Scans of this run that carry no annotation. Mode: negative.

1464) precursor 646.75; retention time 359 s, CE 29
364.45(18) / 365.37(23) / 366.44(22) / 367.32(31) / 390.53(45) / 391.66(17) / 392.52(42) / 614.69(28) / 615.77(14) / 616.68(71) / 617.73(29) / 627.62(100) / 628.63(57) / 629.62(19)

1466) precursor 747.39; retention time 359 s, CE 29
249.16(8) / 251.05(53) / 255.20(23) / 277.26(100) / 279.32(8) / 281.17(27) / 282.35(4) / 417.15(13) / 487.28(6) / 491.25(4) / 509.41(9) / 513.03(8) / 655.78(5)

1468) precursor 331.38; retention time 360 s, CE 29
313.27(100) / 314.28(23) / 331.29(26)

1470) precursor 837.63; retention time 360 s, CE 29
559.30(100) / 560.39(26)

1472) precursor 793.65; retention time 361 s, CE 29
225.03(5) / 537.33(100) / 538.35(23) / 701.65(5)

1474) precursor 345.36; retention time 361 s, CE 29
313.33(100) / 314.30(23) / 331.31(29) / 332.43(8)

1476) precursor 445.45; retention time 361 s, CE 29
190.96(13) / 295.27(4) / 313.25(100) / 314.31(20) / 331.27(19) / 332.31(5) / 415.39(37) / 416.44(12) / 427.42(14) / 428.42(4)

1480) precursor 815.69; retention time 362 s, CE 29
537.36(100) / 538.40(21) / 559.32(73) / 560.29(21) / 577.32(3)

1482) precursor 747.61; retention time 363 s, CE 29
249.24(12) / 251.18(40) / 255.22(100) / 256.28(13) / 277.18(69) / 279.27(26) / 281.22(100) / 282.28(18) / 417.28(53) / 418.28(6) / 491.28(29) / 509.29(26) / 510.28(6) / 512.98(7)

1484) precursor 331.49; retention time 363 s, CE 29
313.22(100) / 314.25(24) / 331.29(24)

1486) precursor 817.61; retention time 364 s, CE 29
537.37(100) / 538.40(30) / 539.40(10) / 559.40(86) / 560.41(26) / 561.40(13) / 815.55(16)

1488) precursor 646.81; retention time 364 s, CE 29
364.33(17) / 365.43(31) / 366.40(29) / 367.35(41) / 390.50(47) / 391.40(16) / 392.50(58) / 393.53(16) / 614.68(36) / 616.69(93) / 617.80(35) / 627.68(100) / 628.69(52) / 629.66(18)

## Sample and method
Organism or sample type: Nicotiana tabacum
Sample: material: leaf; strain: White Burley; method: LC-MS negative ion mode, Thermo LTQ
Data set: M-CMV infected Nicotiana tabacum
Repository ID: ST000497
